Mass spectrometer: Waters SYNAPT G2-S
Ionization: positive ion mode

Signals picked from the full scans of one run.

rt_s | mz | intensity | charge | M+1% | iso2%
22 | 145.930 | 3.7e2 | - | - | -
22 | 275.888 | 2.2e2 | - | - | -
26 | 309.083 | 3.6e2 | - | - | -
46 | 256.092 | 1.7e3 | - | - | -
46 | 129.066 | 1.5e3 | - | - | -
46 | 169.061 | 1.3e3 | - | - | -
46 | 233.063 | 1.1e3 | - | - | -
46 | 274.092 | 9.5e2 | - | - | -
46 | 159.078 | 5.8e2 | - | - | -
46 | 186.077 | 4.6e2 | - | - | -
51 | 132.066 | 1.4e3 | - | - | -
51 | 201.037 | 1.1e3 | - | - | -
51 | 187.108 | 8.9e2 | - | - | -
51 | 178.053 | 7.3e2 | - | - | -
51 | 127.050 | 6.8e2 | - | - | -
54 | 341.047 | 1.4e3 | - | - | -
54 | 334.965 | 1.3e3 | - | - | -
54 | 350.931 | 1.1e3 | - | - | -
54 | 150.019 | 9.6e2 | - | - | -
54 | 299.932 | 8.6e2 | - | - | -
54 | 223.938 | 6.2e2 | - | - | -
59 | 186.022 | 1.7e3 | - | - | -
59 | 328.956 | 1.6e3 | - | - | -
59 | 313.064 | 1.6e3 | - | - | -
59 | 230.981 | 1.5e3 | - | - | -
59 | 364.063 | 1.5e3 | - | - | -
59 | 136.014 | 1.4e3 | - | - | -
59 | 250.038 | 1.0e3 | - | - | -
59 | 173.961 | 1.0e3 | - | - | -
59 | 261.989 | 8.8e2 | - | - | -
59 | 145.966 | 7.4e2 | - | - | -
59 | 313.120 | 7.2e2 | - | - | -
59 | 186.991 | 6.6e2 | - | - | -
59 | 302.085 | 6.0e2 | - | - | -
59 | 124.039 | 5.6e2 | - | - | -
62 | 197.006 | 1.6e3 | - | - | -
62 | 261.094 | 1.3e3 | - | - | -
62 | 224.067 | 1.1e3 | - | - | -
62 | 111.008 | 1.1e3 | - | - | -
62 | 376.112 | 8.4e2 | - | - | -
62 | 340.105 | 8.3e2 | - | - | -
62 | 227.102 | 7.7e2 | - | - | -
62 | 220.117 | 7.2e2 | - | - | -
62 | 124.991 | 7.2e2 | - | - | -
62 | 172.097 | 6.8e2 | - | - | -
62 | 168.982 | 6.2e2 | - | - | -
62 | 240.967 | 5.2e2 | - | - | -
62 | 184.076 | 5.0e2 | - | - | -
62 | 156.065 | 4.8e2 | - | - | -
62 | 242.100 | 4.4e2 | - | - | -
62 | 172.040 | 3.7e2 | - | - | -
66 | 100.076 | 1.7e3 | - | - | -
66 | 194.960 | 1.7e3 | - | - | -
66 | 349.140 | 1.5e3 | - | - | -
66 | 150.056 | 1.4e3 | - | - | -
66 | 167.071 | 1.2e3 | - | - | -
66 | 213.122 | 1.2e3 | - | - | -
66 | 230.080 | 1.1e3 | - | - | -
66 | 230.012 | 1.0e3 | - | - | -
66 | 275.123 | 9.5e2 | - | - | -
66 | 156.080 | 8.8e2 | - | - | -
66 | 332.112 | 6.2e2 | - | - | -
66 | 308.086 | 5.7e2 | - | - | -
70 | 208.063 | 1.7e3 | - | - | -
70 | 230.138 | 1.6e3 | - | - | -
70 | 181.097 | 1.4e3 | - | - | -
70 | 171.088 | 1.4e3 | - | - | -
70 | 272.110 | 1.3e3 | - | - | -
70 | 230.047 | 1.2e3 | - | - | -
70 | 325.054 | 1.1e3 | - | - | -
70 | 199.108 | 1.1e3 | - | - | -
70 | 291.163 | 1.0e3 | - | - | -
70 | 245.098 | 1.0e3 | - | - | -
70 | 227.140 | 9.0e2 | - | - | -
70 | 148.061 | 4.1e2 | - | - | -
70 | 112.956 | 3.3e2 | - | - | -
70 | 153.912 | 3.1e2 | - | - | -
74 | 366.176 | 1.4e3 | - | - | -
74 | 267.077 | 1.1e3 | - | - | -
74 | 211.108 | 1.0e3 | - | - | -
74 | 288.145 | 9.7e2 | - | - | -
74 | 193.930 | 9.2e2 | - | - | -
74 | 281.074 | 7.1e2 | - | - | -
74 | 253.077 | 6.6e2 | - | - | -
74 | 313.081 | 5.7e2 | - | - | -
74 | 251.983 | 5.4e2 | - | - | -
74 | 167.084 | 3.8e2 | - | - | -
74 | 177.958 | 3.7e2 | - | - | -
79 | 136.062 | 1.8e3 | - | - | -
79 | 229.033 | 1.8e3 | - | - | -
79 | 137.060 | 1.5e3 | - | - | -
79 | 182.045 | 1.2e3 | - | - | -
79 | 196.097 | 9.5e2 | - | - | -
79 | 141.959 | 6.0e2 | - | - | -
79 | 190.933 | 4.7e2 | - | - | -
79 | 215.972 | 4.6e2 | - | - | -
79 | 294.099 | 4.4e2 | - | - | -
79 | 169.049 | 4.1e2 | - | - | -
79 | 140.986 | 3.2e2 | - | - | -
82 | 222.038 | 1.6e3 | - | - | -
82 | 108.044 | 1.5e3 | - | - | -
82 | 185.042 | 1.4e3 | - | - | -
82 | 217.017 | 1.4e3 | - | - | -
82 | 190.017 | 1.3e3 | - | - | -
82 | 237.018 | 1.3e3 | - | - | -
82 | 185.093 | 1.2e3 | - | - | -
82 | 210.075 | 8.6e2 | - | - | -
82 | 143.002 | 6.4e2 | - | - | -
82 | 189.043 | 5.9e2 | - | - | -
82 | 201.021 | 5.3e2 | - | - | -
82 | 203.036 | 4.0e2 | - | - | -
82 | 117.935 | 2.8e2 | - | - | -
87 | 148.040 | 1.5e3 | - | - | -
87 | 140.082 | 1.3e3 | - | - | -
87 | 186.056 | 1.1e3 | - | - | -
87 | 162.053 | 5.3e2 | - | - | -
87 | 159.957 | 4.3e2 | - | - | -
87 | 164.986 | 3.3e2 | - | - | -
90 | 112.076 | 1.6e3 | - | - | -
90 | 341.049 | 1.4e3 | - | - | -
90 | 195.912 | 1.0e3 | - | - | -
90 | 273.059 | 8.0e2 | - | - | -
90 | 144.993 | 7.2e2 | - | - | -
90 | 151.922 | 4.8e2 | - | - | -
90 | 139.988 | 3.5e2 | - | - | -
94 | 300.052 | 1.0e3 | - | - | -
94 | 136.049 | 4.6e2 | - | - | -
94 | 125.987 | 3.9e2 | - | - | -
98 | 264.976 | 1.1e3 | - | - | -
102 | 124.076 | 1.8e3 | - | - | -
102 | 201.074 | 1.7e3 | - | - | -
102 | 165.066 | 1.7e3 | - | - | -
102 | 265.086 | 1.1e3 | - | - | -
107 | 253.068 | 1.7e3 | - | - | -
107 | 215.140 | 1.2e3 | - | - | -
107 | 220.062 | 1.1e3 | - | - | -
107 | 237.088 | 9.9e2 | - | - | -
115 | 257.101 | 1.6e3 | - | - | -
115 | 156.077 | 1.5e3 | - | - | -
115 | 286.072 | 1.3e3 | - | - | -
115 | 241.069 | 1.3e3 | - | - | -
115 | 234.078 | 1.2e3 | - | - | -
115 | 264.087 | 1.0e3 | - | - | -
115 | 178.087 | 8.5e2 | - | - | -
119 | 199.095 | 1.6e3 | - | - | -
119 | 293.112 | 1.2e3 | - | - | -
119 | 413.106 | 8.7e2 | - | - | -
119 | 297.093 | 7.7e2 | - | - | -
122 | 304.122 | 1.4e3 | - | - | -
122 | 151.112 | 1.1e3 | - | - | -
122 | 161.060 | 1.1e3 | - | - | -
122 | 261.124 | 1.0e3 | - | - | -
127 | 211.095 | 1.8e3 | - | - | -
127 | 313.162 | 1.6e3 | - | - | -
127 | 152.071 | 1.5e3 | - | - | -
127 | 443.152 | 1.5e3 | - | - | -
127 | 227.090 | 1.3e3 | - | - | -
127 | 133.065 | 1.2e3 | - | - | -
130 | 313.125 | 1.8e3 | - | - | -
130 | 469.203 | 1.5e3 | - | - | -
130 | 175.112 | 1.2e3 | - | - | -
130 | 233.117 | 1.1e3 | - | - | -
130 | 251.089 | 9.8e2 | - | - | -
130 | 251.164 | 9.4e2 | - | - | -
130 | 159.080 | 8.4e2 | - | - | -
130 | 128.062 | 8.1e2 | - | - | -
135 | 105.070 | 1.6e3 | - | - | -
135 | 253.106 | 1.3e3 | - | - | -
135 | 441.137 | 1.2e3 | - | - | -
135 | 193.085 | 8.0e2 | - | - | -
139 | 215.126 | 1.6e3 | - | - | -
144 | 328.118 | 1.0e3 | - | - | -
144 | 209.154 | 9.5e2 | - | - | -
144 | 179.107 | 9.1e2 | - | - | -
144 | 325.163 | 6.1e2 | - | - | -
147 | 311.183 | 1.5e3 | - | - | -
147 | 195.100 | 1.5e3 | - | - | -
147 | 191.144 | 1.1e3 | - | - | -
147 | 331.135 | 1.1e3 | - | - | -
151 | 276.084 | 1.5e3 | - | - | -
151 | 211.133 | 1.2e3 | - | - | -
151 | 291.122 | 1.1e3 | - | - | -
151 | 283.151 | 1.1e3 | - | - | -
156 | 195.138 | 1.6e3 | - | - | -
156 | 405.115 | 1.5e3 | - | - | -
156 | 253.142 | 1.5e3 | - | - | -
156 | 261.072 | 1.4e3 | - | - | -
156 | 235.133 | 1.1e3 | - | - | -
156 | 203.003 | 9.1e2 | - | - | -
156 | 339.179 | 8.6e2 | - | - | -
156 | 177.091 | 7.8e2 | - | - | -
156 | 249.148 | 5.3e2 | - | - | -
159 | 231.102 | 1.7e3 | - | - | -
159 | 353.157 | 1.4e3 | - | - | -
159 | 445.168 | 1.2e3 | - | - | -
159 | 355.173 | 1.1e3 | - | - | -
159 | 109.102 | 8.5e2 | - | - | -
159 | 453.172 | 7.9e2 | - | - | -
159 | 267.158 | 7.7e2 | - | - | -
159 | 141.019 | 5.3e2 | - | - | -
164 | 173.096 | 1.4e3 | - | - | -
164 | 159.117 | 1.3e3 | - | - | -
164 | 163.112 | 1.2e3 | - | - | -
164 | 161.133 | 1.1e3 | - | - | -
164 | 129.069 | 9.3e2 | - | - | -
164 | 307.152 | 8.2e2 | - | - | -
164 | 207.111 | 6.0e2 | - | - | -
164 | 455.187 | 5.1e2 | - | - | -
167 | 293.136 | 1.7e3 | - | - | -
167 | 197.080 | 1.6e3 | - | - | -
167 | 297.131 | 1.3e3 | - | - | -
167 | 239.126 | 1.0e3 | - | - | -
167 | 219.138 | 9.7e2 | - | - | -
167 | 300.181 | 6.9e2 | - | - | -
167 | 171.117 | 6.1e2 | - | - | -
167 | 157.101 | 6.1e2 | - | - | -
167 | 152.985 | 2.9e2 | - | - | -
172 | 191.071 | 1.7e3 | - | - | -
172 | 194.080 | 1.5e3 | - | - | -
172 | 297.112 | 6.0e2 | - | - | -
172 | 335.148 | 5.6e2 | - | - | -
176 | 111.081 | 1.4e3 | - | - | -
176 | 419.091 | 1.0e3 | - | - | -
179 | 273.050 | 1.2e3 | - | - | -
179 | 219.174 | 8.1e2 | - | - | -
179 | 451.158 | 4.9e2 | - | - | -
179 | 309.080 | 3.4e2 | - | - | -
184 | 469.168 | 1.6e3 | - | - | -
184 | 471.183 | 8.6e2 | - | - | -
184 | 467.188 | 5.4e2 | - | - | -
184 | 155.085 | 3.8e2 | - | - | -
187 | 399.165 | 1.4e3 | - | - | -
187 | 332.152 | 1.1e3 | - | - | -
187 | 348.147 | 6.6e2 | - | - | -
187 | 131.950 | 5.4e2 | - | - | -
187 | 313.162 | 4.6e2 | - | - | -
192 | 337.161 | 8.4e2 | - | - | -
192 | 159.081 | 4.3e2 | - | - | -
195 | 465.168 | 1.5e3 | - | - | -
195 | 173.133 | 1.3e3 | - | - | -
195 | 136.931 | 8.3e2 | - | - | -
195 | 374.253 | 7.2e2 | - | - | -
195 | 293.175 | 4.8e2 | - | - | -
195 | 103.955 | 3.3e2 | - | - | -
195 | 331.118 | 2.8e2 | - | - | -
200 | 247.094 | 1.3e3 | - | - | -
200 | 110.010 | 6.7e2 | - | - | -
200 | 207.067 | 4.7e2 | - | - | -
200 | 139.112 | 3.3e2 | - | - | -
204 | 401.111 | 1.5e3 | - | - | -
204 | 409.145 | 1.1e3 | - | - | -
204 | 408.132 | 5.9e2 | - | - | -
204 | 282.221 | 4.1e2 | - | - | -
204 | 303.083 | 3.5e2 | - | - | -
204 | 455.182 | 3.4e2 | - | - | -
207 | 429.186 | 1.8e3 | - | - | -
207 | 253.180 | 1.4e3 | - | - | -
207 | 125.096 | 1.1e3 | - | - | -
207 | 233.153 | 9.3e2 | - | - | -
207 | 448.252 | 8.3e2 | - | - | -
207 | 288.127 | 4.2e2 | - | - | -
207 | 453.170 | 3.5e2 | - | - | -
207 | 355.138 | 2.1e2 | - | - | -
212 | 447.196 | 9.5e2 | - | - | -
212 | 401.142 | 4.2e2 | - | - | -
215 | 163.112 | 1.4e3 | - | - | -
215 | 173.097 | 1.1e3 | - | - | -
215 | 285.132 | 7.5e2 | - | - | -
215 | 219.101 | 5.4e2 | - | - | -
215 | 443.151 | 5.2e2 | - | - | -
220 | 365.121 | 8.2e2 | - | - | -
220 | 138.990 | 3.3e2 | - | - | -
224 | 239.091 | 1.7e3 | - | - | -
224 | 221.117 | 1.6e3 | - | - | -
224 | 209.154 | 1.5e3 | - | - | -
224 | 515.079 | 1.2e3 | - | - | -
224 | 179.070 | 1.0e3 | - | - | -
224 | 158.962 | 9.2e2 | - | - | -
224 | 124.955 | 4.0e2 | - | - | -
224 | 414.272 | 2.2e2 | - | - | -
228 | 269.135 | 1.8e3 | - | - | -
228 | 167.107 | 1.7e3 | - | - | -
228 | 271.152 | 1.5e3 | - | - | -
228 | 387.159 | 1.5e3 | - | - | -
228 | 205.085 | 8.5e2 | - | - | -
228 | 195.138 | 4.0e2 | - | - | -
228 | 149.132 | 3.7e2 | - | - | -
232 | 405.118 | 1.8e3 | - | - | -
232 | 423.127 | 1.6e3 | - | - | -
232 | 141.959 | 1.4e3 | - | - | -
232 | 126.972 | 1.3e3 | - | - | -
232 | 213.023 | 1.3e3 | - | - | -
232 | 192.949 | 8.1e2 | - | - | -
232 | 130.967 | 7.9e2 | - | - | -
232 | 455.188 | 7.2e2 | - | - | -
232 | 109.064 | 6.5e2 | - | - | -
232 | 247.094 | 6.2e2 | - | - | -
232 | 156.042 | 4.1e2 | - | - | -
232 | 214.918 | 4.0e2 | - | - | -
232 | 166.958 | 3.2e2 | - | - | -
232 | 309.936 | 3.0e2 | - | - | -
232 | 145.930 | 2.9e2 | - | - | -
235 | 191.144 | 1.3e3 | - | - | -
235 | 397.146 | 1.3e3 | - | - | -
235 | 112.956 | 9.7e2 | - | - | -
235 | 142.966 | 9.3e2 | - | - | -
235 | 167.917 | 8.9e2 | - | - | -
235 | 421.109 | 8.4e2 | - | - | -
235 | 221.154 | 6.5e2 | - | - | -
235 | 196.912 | 4.5e2 | - | - | -
240 | 180.103 | 1.6e3 | - | - | -
240 | 113.940 | 4.3e2 | - | - | -
240 | 269.912 | 4.0e2 | - | - | -
240 | 341.157 | 3.1e2 | - | - | -
240 | 252.046 | 2.4e2 | - | - | -
240 | 307.862 | 2.1e2 | - | - | -
243 | 471.184 | 1.2e3 | - | - | -
243 | 218.928 | 1.0e3 | - | - | -
243 | 411.125 | 4.0e2 | - | - | -
248 | 151.076 | 1.3e3 | - | - | -
248 | 195.101 | 1.1e3 | - | - | -
248 | 234.082 | 1.1e3 | - | - | -
248 | 548.270 | 8.9e2 | - | - | -
248 | 223.130 | 8.8e2 | - | - | -
248 | 153.055 | 8.8e2 | - | - | -
248 | 114.972 | 7.7e2 | - | - | -
248 | 523.252 | 6.3e2 | - | - | -
248 | 124.991 | 6.1e2 | - | - | -
248 | 427.157 | 4.0e2 | - | - | -
248 | 281.070 | 3.7e2 | - | - | -
252 | 457.204 | 1.5e3 | - | - | -
252 | 236.939 | 1.2e3 | - | - | -
252 | 227.126 | 1.2e3 | - | - | -
252 | 208.944 | 1.1e3 | - | - | -
252 | 151.923 | 9.6e2 | - | - | -
252 | 193.131 | 5.3e2 | - | - | -
252 | 250.900 | 5.2e2 | - | - | -
252 | 117.960 | 4.4e2 | - | - | -
252 | 217.159 | 3.7e2 | - | - | -
256 | 215.127 | 1.1e3 | - | - | -
256 | 116.976 | 5.3e2 | - | - | -
260 | 413.141 | 1.6e3 | - | - | -
260 | 303.169 | 8.1e2 | - | - | -
260 | 199.025 | 2.6e2 | - | - | -
263 | 132.081 | 1.8e3 | - | - | -
263 | 128.062 | 1.7e3 | - | - | -
263 | 183.116 | 1.7e3 | - | - | -
263 | 109.101 | 1.7e3 | - | - | -
263 | 175.112 | 1.6e3 | - | - | -
263 | 189.127 | 1.5e3 | - | - | -
263 | 145.063 | 1.4e3 | - | - | -
263 | 217.085 | 1.2e3 | - | - | -
263 | 179.107 | 1.2e3 | - | - | -
263 | 181.123 | 1.1e3 | - | - | -
263 | 281.138 | 1.1e3 | - | - | -
263 | 207.138 | 1.1e3 | - | - | -
263 | 154.020 | 1.1e3 | - | - | -
263 | 405.083 | 1.1e3 | - | - | -
263 | 232.997 | 1.0e3 | - | - | -
263 | 203.143 | 9.4e2 | - | - | -
263 | 155.085 | 9.3e2 | - | - | -
263 | 187.075 | 7.6e2 | - | - | -
263 | 217.123 | 7.2e2 | - | - | -
263 | 297.077 | 5.9e2 | - | - | -
268 | 409.183 | 1.7e3 | - | - | -
268 | 149.132 | 1.6e3 | - | - | -
272 | 354.227 | 1.4e3 | - | - | -
272 | 117.935 | 1.1e3 | - | - | -
272 | 233.153 | 1.0e3 | - | - | -
272 | 309.167 | 9.2e2 | - | - | -
272 | 209.940 | 6.4e2 | - | - | -
272 | 102.013 | 4.3e2 | - | - | -
272 | 116.951 | 3.9e2 | - | - | -
276 | 245.894 | 7.7e2 | - | - | -
276 | 297.166 | 6.4e2 | - | - | -
280 | 219.138 | 1.4e3 | - | - | -
280 | 163.112 | 1.2e3 | - | - | -
280 | 220.112 | 3.7e2 | - | - | -
280 | 281.171 | 2.8e2 | - | - | -
280 | 110.976 | 2.3e2 | - | - | -
284 | 165.091 | 1.7e3 | - | - | -
284 | 356.242 | 6.9e2 | - | - | -
284 | 453.170 | 4.7e2 | - | - | -
284 | 181.933 | 4.4e2 | - | - | -
284 | 269.909 | 3.3e2 | - | - | -
288 | 411.198 | 1.1e3 | - | - | -
288 | 181.087 | 9.3e2 | - | - | -
291 | 268.910 | 1.4e3 | - | - | -
291 | 411.162 | 1.2e3 | - | - | -
291 | 486.233 | 6.1e2 | - | - | -
291 | 237.935 | 5.1e2 | - | - | -
291 | 207.111 | 4.1e2 | - | - | -
291 | 193.917 | 3.9e2 | - | - | -
291 | 325.055 | 1.8e2 | - | - | -
296 | 385.147 | 1.8e3 | - | - | -
296 | 123.081 | 7.0e2 | - | - | -
296 | 399.165 | 4.0e2 | - | - | -
296 | 241.179 | 3.8e2 | - | - | -
296 | 309.084 | 2.7e2 | - | - | -
296 | 471.182 | 2.4e2 | - | - | -
